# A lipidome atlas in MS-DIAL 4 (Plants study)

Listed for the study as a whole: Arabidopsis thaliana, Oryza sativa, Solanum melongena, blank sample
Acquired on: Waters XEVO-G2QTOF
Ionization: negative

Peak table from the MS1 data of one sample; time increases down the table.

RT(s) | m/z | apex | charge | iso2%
419 | 107.027 | 4.2e2 | - | -
419 | 865.630 | 3.3e2 | - | -
419 | 127.053 | 3.2e2 | - | -
419 | 526.485 | 2.5e2 | - | -
419 | 696.468 | 6.0e2 | - | -
419 | 938.548 | 3.8e2 | - | -
419 | 187.942 | 4.8e2 | - | -
419 | 199.806 | 4.7e2 | - | -
419 | 245.947 | 2.7e2 | - | -
419 | 697.471 | 5.9e2 | - | -
419 | 1053.759 | 2.5e2 | - | -
420 | 159.978 | 6.7e2 | - | -
420 | 106.041 | 3.7e2 | - | -
420 | 221.842 | 2.7e2 | - | -
420 | 134.034 | 3.1e2 | - | -
420 | 734.448 | 2.7e2 | - | -
420 | 322.710 | 2.6e2 | - | -
421 | 258.899 | 2.7e2 | - | -
421 | 657.543 | 4.8e2 | - | -
421 | 769.436 | 2.7e2 | - | -
421 | 137.010 | 3.1e2 | - | -
421 | 1089.815 | 2.5e2 | - | -
422 | 195.810 | 6.1e2 | - | -
422 | 231.931 | 4.8e2 | - | -
422 | 219.844 | 4.6e2 | - | -
422 | 106.038 | 3.4e2 | - | -
422 | 255.823 | 4.3e2 | - | -
422 | 110.038 | 3.9e2 | - | -
422 | 657.555 | 3.3e2 | - | -
422 | 124.050 | 5.4e2 | - | -
422 | 134.898 | 2.8e2 | - | -
423 | 182.839 | 4.1e2 | - | -
423 | 144.927 | 3.8e2 | - | -
423 | 670.451 | 4.6e2 | - | -
423 | 1088.815 | 3.2e2 | - | -
423 | 1449.974 | 5.6e2 | - | -
423 | 697.485 | 5.6e2 | 1 | -
423 | 197.808 | 5.3e2 | - | -
423 | 862.625 | 3.2e2 | - | -
424 | 670.462 | 4.1e2 | - | -
424 | 729.422 | 3.6e2 | - | -
424 | 134.036 | 3.2e2 | - | -
424 | 137.034 | 2.9e2 | - | -
425 | 144.923 | 5.0e2 | - | -
425 | 479.484 | 4.5e2 | - | -
425 | 257.822 | 3.6e2 | - | -
425 | 199.806 | 3.4e2 | - | -
425 | 249.978 | 2.9e2 | - | -
425 | 221.843 | 2.5e2 | - | -
425 | 124.050 | 4.8e2 | - | -
425 | 952.512 | 3.2e2 | - | -
425 | 127.053 | 3.1e2 | - | -
426 | 156.984 | 3.7e2 | - | -
426 | 187.944 | 4.4e2 | - | -
426 | 107.027 | 2.9e2 | - | -
426 | 219.843 | 2.4e2 | - | -
426 | 106.041 | 3.9e2 | - | -
426 | 696.473 | 6.3e2 | - | -
426 | 231.933 | 4.2e2 | - | -
426 | 110.043 | 3.0e2 | - | -
427 | 101.934 | 6.0e2 | - | -
427 | 699.565 | 3.6e2 | - | -
427 | 776.529 | 3.1e2 | - | -
427 | 137.011 | 2.7e2 | - | -
427 | 673.481 | 5.0e2 | - | -
427 | 124.054 | 4.8e2 | - | -
428 | 678.529 | 4.0e2 | - | -
428 | 758.450 | 2.8e2 | - | -
428 | 775.514 | 5.4e2 | - | -
428 | 1040.801 | 4.8e2 | - | -
428 | 570.562 | 4.4e2 | - | -
428 | 641.552 | 4.1e2 | - | -
428 | 651.509 | 3.7e2 | - | -
428 | 785.587 | 3.4e2 | 1 | -
428 | 796.627 | 2.5e2 | - | -
428 | 1035.803 | 2.5e2 | - | -
428 | 197.805 | 4.1e2 | - | -
428 | 1030.752 | 3.9e2 | - | -
428 | 120.056 | 2.6e2 | - | -
429 | 123.055 | 5.6e2 | - | -
429 | 144.879 | 5.3e2 | - | -
429 | 1089.751 | 4.4e2 | 1 | -
429 | 142.881 | 3.8e2 | - | -
429 | 1151.772 | 5.8e2 | 1 | -
429 | 1055.779 | 4.8e2 | - | -
429 | 197.813 | 3.5e2 | - | -
429 | 1036.794 | 3.0e2 | - | -
429 | 697.483 | 6.8e2 | 1 | -
429 | 1106.789 | 3.5e2 | - | -
430 | 124.051 | 4.6e2 | - | -
430 | 1105.767 | 3.8e2 | - | -
430 | 783.586 | 3.1e2 | - | -
430 | 870.613 | 2.7e2 | - | -
430 | 1449.976 | 4.9e2 | - | -
430 | 200.857 | 2.6e2 | - | -
430 | 107.027 | 2.5e2 | - | -
430 | 672.467 | 5.8e2 | - | -
430 | 231.935 | 4.2e2 | - | -
430 | 915.732 | 3.8e2 | - | -
430 | 1105.780 | 3.3e2 | - | -
